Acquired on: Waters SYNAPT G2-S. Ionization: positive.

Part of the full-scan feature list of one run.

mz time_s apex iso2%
120.020 76 1.6e3 -
361.206 76 1.4e3 -
122.071 76 1.4e3 -
264.123 76 1.4e3 -
191.972 76 1.2e3 -
120.966 76 1.0e3 -
344.029 76 9.4e2 -
174.039 76 9.2e2 -
392.033 81 9.0e3 -
123.044 81 9.0e3 -
118.065 81 4.3e3 -
175.007 81 4.0e3 -
149.060 81 3.7e3 -
670.251 81 3.5e3 -
228.007 81 3.4e3 -
131.049 81 3.2e3 -
292.117 81 2.8e3 -
237.134 81 2.2e3 -
119.072 81 2.1e3 -
294.100 81 2.1e3 -
121.065 81 2.0e3 -
276.088 81 1.8e3 -
408.028 81 1.6e3 -
196.073 81 1.5e3 -
147.044 85 9.3e3 -
165.054 85 7.6e3 -
557.142 85 6.6e3 -
179.067 85 4.6e3 -
182.081 85 4.2e3 -
428.034 85 4.1e3 -
393.017 85 3.2e3 -
626.995 85 2.9e3 -
686.247 85 2.1e3 -
328.055 85 1.8e3 -
605.010 85 1.7e3 -
450.016 85 1.5e3 -
107.049 85 1.5e3 -
369.219 85 1.4e3 -
345.221 85 1.4e3 -
515.140 85 1.3e3 -
369.111 85 1.2e3 -
204.033 85 1.2e3 -
155.082 85 9.1e2 -
344.090 85 8.8e2 -
586.081 85 8.6e2 -
210.050 90 6.6e3 -
442.963 90 3.8e3 -
406.143 90 3.2e3 -
589.042 90 2.4e3 -
161.092 90 2.0e3 -
744.079 90 2.0e3 -
558.138 90 1.8e3 -
428.125 90 1.7e3 -
405.007 90 1.7e3 -
204.062 90 1.6e3 -
181.010 90 1.4e3 -
682.975 90 8.8e2 -
481.955 90 7.8e2 -
333.085 93 7.9e3 -
664.113 93 7.9e3 -
652.049 93 7.7e3 -
611.023 93 6.9e3 -
556.135 93 6.6e3 -
630.067 93 5.8e3 -
379.120 93 4.0e3 -
295.059 93 3.4e3 -
226.045 93 3.3e3 -
596.167 93 3.2e3 -
290.134 93 3.1e3 -
350.120 93 2.8e3 -
677.193 93 2.7e3 -
524.055 93 2.5e3 -
646.038 93 2.5e3 -
204.043 93 2.4e3 -
212.052 93 2.2e3 -
633.004 93 2.1e3 -
448.972 93 1.6e3 -
619.970 93 1.5e3 -
259.038 93 1.3e3 -
660.995 93 1.3e3 -
353.112 93 1.2e3 -
830.987 93 7.5e2 -
446.082 97 6.7e3 -
176.066 97 4.2e3 -
113.035 97 3.9e3 -
668.021 97 3.1e3 -
680.201 97 3.0e3 -
296.065 97 2.9e3 -
636.267 97 2.7e3 -
132.102 97 2.7e3 -
674.031 97 2.4e3 -
798.318 97 2.3e3 -
564.047 97 2.2e3 -
541.172 97 2.0e3 -
462.054 97 1.8e3 -
135.017 97 1.6e3 -
238.974 97 1.5e3 -
216.053 97 1.5e3 -
444.029 97 1.5e3 -
277.048 97 1.1e3 -
586.029 97 1.0e3 -
466.012 97 9.5e2 -
429.038 97 8.6e2 -
106.029 102 8.9e3 -
578.117 102 4.3e3 -
289.040 102 2.9e3 -
701.083 102 2.8e3 -
329.028 102 2.5e3 -
348.169 102 2.3e3 -
301.143 102 2.2e3 -
124.040 102 2.0e3 -
696.043 102 1.5e3 -
353.132 102 1.2e3 -
105.045 102 1.2e3 -
300.203 102 1.1e3 -
808.003 102 9.8e2 -
695.070 105 6.4e3 -
659.105 105 4.6e3 -
326.122 105 3.9e3 -
189.076 105 3.1e3 -
674.075 105 2.8e3 -
282.142 105 2.4e3 -
358.136 105 1.5e3 -
147.076 105 1.1e3 -
700.047 105 9.6e2 -
217.118 105 7.7e2 -
724.027 105 7.2e2 -
689.056 110 9.6e3 42
262.089 110 6.9e3 -
215.139 110 4.6e3 -
278.064 110 3.1e3 -
655.106 110 3.1e3 -
664.073 110 2.7e3 -
204.134 110 2.6e3 -
218.064 110 2.5e3 -
196.083 110 2.0e3 -
704.024 110 1.9e3 -
697.055 110 1.7e3 -
670.078 114 4.1e3 -
227.138 114 4.0e3 -
711.037 114 2.7e3 -
605.051 114 2.4e3 -
677.066 114 1.8e3 -
131.045 114 1.7e3 -
426.244 114 1.6e3 -
338.044 114 1.5e3 -
696.058 114 1.4e3 -
339.052 114 1.3e3 -
614.353 114 1.0e3 -
538.034 114 9.2e2 -
663.078 114 8.7e2 -
762.233 114 8.3e2 -
238.051 119 7.3e3 -
224.053 119 5.1e3 -
270.565 119 4.0e3 -
142.050 119 3.5e3 -
239.149 119 3.4e3 -
322.106 119 3.1e3 -
613.115 119 2.8e3 -
340.062 119 2.3e3 -
693.052 119 2.1e3 -
164.057 119 2.1e3 -
378.008 119 2.1e3 -
122.071 119 2.0e3 -
611.140 119 1.9e3 -
142.032 119 1.9e3 -
256.092 119 1.9e3 -
614.220 119 1.7e3 -
614.338 119 1.6e3 -
678.068 119 1.6e3 -
297.544 119 1.5e3 -
370.121 119 1.4e3 -
614.372 119 1.4e3 -
614.251 119 1.3e3 -
332.100 119 1.3e3 -
309.078 119 1.3e3 -
288.539 119 1.3e3 -
614.009 119 7.2e2 -
382.079 119 7.0e2 -
211.020 123 8.9e3 -
318.072 123 8.2e3 -
276.565 123 8.1e3 -
278.131 123 7.6e3 -
421.083 123 7.5e3 -
308.582 123 7.1e3 -
261.053 123 6.9e3 -
209.004 123 6.9e3 -
288.064 123 6.0e3 -
258.109 123 5.8e3 -
199.071 123 5.7e3 -
350.179 123 5.6e3 -
245.058 123 5.3e3 -
467.089 123 5.3e3 -
334.041 123 4.9e3 -
306.074 123 4.6e3 -
659.119 123 4.6e3 -
265.030 123 4.6e3 -
671.072 123 4.3e3 -
213.123 123 4.3e3 -
550.125 123 4.1e3 -
298.076 123 4.0e3 -
335.042 123 3.9e3 -
261.535 123 3.9e3 -
233.058 123 3.9e3 -
237.134 123 3.8e3 -
267.554 123 3.7e3 -
344.086 123 3.6e3 -
140.016 123 3.2e3 -
185.038 123 3.1e3 -
162.022 123 3.1e3 -
243.560 123 3.0e3 -
659.088 123 2.9e3 -
522.067 123 2.8e3 -
145.061 123 2.2e3 -
658.586 123 2.2e3 -
475.093 123 2.2e3 -
665.082 123 2.1e3 -
211.071 123 2.1e3 -
617.298 123 2.0e3 -
181.060 123 2.0e3 -
170.027 123 2.0e3 -
274.101 123 2.0e3 -
277.065 123 1.9e3 -
670.176 123 1.9e3 -
361.001 123 1.8e3 -
238.093 123 1.7e3 -
672.582 123 1.7e3 -
317.050 123 1.7e3 -
241.154 123 1.6e3 -
260.560 123 1.6e3 -
102.055 123 1.6e3 -
500.245 123 1.6e3 -
690.041 123 1.6e3 -
219.559 123 1.5e3 -
618.113 123 1.5e3 -
302.525 123 1.2e3 -
322.052 123 1.2e3 -
680.114 123 1.2e3 -
362.044 123 1.2e3 -
294.540 123 1.2e3 -
520.112 123 1.1e3 -
680.568 123 1.1e3 -
191.048 123 1.1e3 -
336.040 123 1.1e3 -
697.073 123 1.1e3 -
521.101 123 1.0e3 -
614.098 123 1.0e3 -
391.072 123 1.0e3 -
138.055 123 9.9e2 -
683.573 123 9.9e2 -
713.041 123 9.3e2 -
692.157 123 8.5e2 -
317.546 123 7.4e2 -
589.127 123 7.3e2 -
400.061 123 7.1e2 -
344.145 126 9.5e3 -
230.138 126 6.7e3 -
292.201 126 4.9e3 -
173.128 126 4.0e3 -
675.076 126 3.4e3 -
362.006 126 1.9e3 -
345.030 126 1.9e3 -
294.153 126 1.8e3 -
319.061 126 1.7e3 -
330.071 126 1.6e3 -
165.065 126 1.5e3 -
212.128 126 1.3e3 -
676.088 126 1.2e3 -
640.188 126 1.2e3 -
359.995 126 1.0e3 -
260.075 126 1.0e3 -
681.571 126 8.8e2 -
699.042 126 7.0e2 -
366.127 131 3.9e3 -
332.109 131 2.5e3 -
761.227 131 2.3e3 -
347.093 131 2.2e3 -
717.052 131 1.9e3 -
353.015 131 1.7e3 -
535.185 131 1.3e3 -
301.075 131 1.3e3 -
710.034 131 1.2e3 -
194.067 131 7.6e2 -
258.133 135 8.3e3 -
122.024 135 4.7e3 -
777.208 135 4.1e3 -
159.113 135 2.5e3 -
839.245 135 1.8e3 -
161.032 135 1.5e3 -
283.123 135 1.2e3 -
455.087 135 1.1e3 -
389.072 135 1.0e3 -
723.065 135 8.8e2 -
338.117 135 7.2e2 -
218.138 140 9.3e3 -
280.092 140 8.8e3 -
381.081 140 7.6e3 -
193.108 140 5.2e3 -
118.087 140 5.2e3 -
390.093 140 4.7e3 -
842.253 140 4.3e3 -
296.065 140 3.3e3 -
388.109 140 2.4e3 -
757.197 140 2.0e3 -
188.070 140 1.9e3 -
127.039 140 1.5e3 -
159.065 140 1.5e3 -
163.060 140 1.2e3 -
413.264 140 1.1e3 -
305.084 140 1.1e3 -
257.146 140 9.0e2 -
149.023 140 8.9e2 -
386.045 140 8.3e2 -
173.080 140 6.8e2 -
215.971 140 6.4e2 -
244.078 140 6.3e2 -
434.119 140 6.0e2 -
558.086 140 5.2e2 -
126.022 140 4.9e2 -
136.040 143 7.8e3 -
175.048 143 7.3e3 -
232.154 143 6.0e3 -
347.089 143 3.0e3 -
154.050 143 2.5e3 -
314.581 143 2.4e3 -
398.076 143 1.4e3 -
167.118 143 1.2e3 -
353.090 143 1.1e3 -
191.039 143 9.7e2 -
407.081 143 9.1e2 -
143.032 143 8.7e2 -
428.077 143 8.7e2 -
169.985 143 8.3e2 -
408.090 143 7.1e2 -
238.071 143 6.6e2 -
167.917 143 6.4e2 -
153.066 148 8.4e3 -
223.107 148 3.2e3 -
819.170 148 3.2e3 -
813.157 148 2.9e3 -
828.120 148 2.4e3 30
305.577 148 2.3e3 -
361.092 148 2.2e3 -
281.566 148 1.9e3 -
835.141 148 1.6e3 -
841.147 148 1.4e3 -
245.160 148 1.3e3 -
341.587 148 9.9e2 -
274.091 148 9.8e2 -
151.922 148 8.9e2 -
193.930 148 8.8e2 -
466.013 148 6.2e2 -
706.186 148 5.6e2 -
182.081 148 5.5e2 -
236.077 152 8.3e3 -
439.046 152 6.5e3 -
445.065 152 4.3e3 -
441.045 152 3.1e3 -
178.072 152 2.6e3 -
221.018 152 2.0e3 -
313.085 152 1.6e3 -
758.204 152 1.3e3 -
831.125 152 7.5e2 -
139.988 152 5.0e2 -
444.252 152 4.3e2 -
248.993 155 1.8e3 -
315.111 155 1.3e3 -
342.130 155 1.2e3 -
431.091 155 1.0e3 -
833.248 155 8.7e2 -
481.147 155 5.9e2 -
100.957 155 5.3e2 -
202.107 160 4.8e3 -
191.084 160 1.9e3 -
633.183 160 1.8e3 -
322.065 164 4.8e3 -
329.025 164 3.2e3 -
691.155 164 1.8e3 -
381.213 164 1.2e3 -
265.024 164 7.0e2 -
249.978 168 7.4e3 -
175.002 168 6.4e3 -
140.068 168 5.2e3 -
291.140 168 4.0e3 -
250.985 168 2.1e3 -
599.088 168 1.9e3 -
275.992 168 1.5e3 -
190.965 168 1.4e3 -
452.250 168 1.2e3 -
369.009 168 9.2e2 -
795.229 168 6.6e2 -
194.981 168 5.5e2 -
621.118 172 9.5e3 -
591.083 172 9.1e3 -
135.030 172 7.2e3 -
311.030 172 6.6e3 -
603.111 172 6.1e3 -
327.595 172 5.9e3 -
327.002 172 5.5e3 -
191.973 172 5.1e3 -
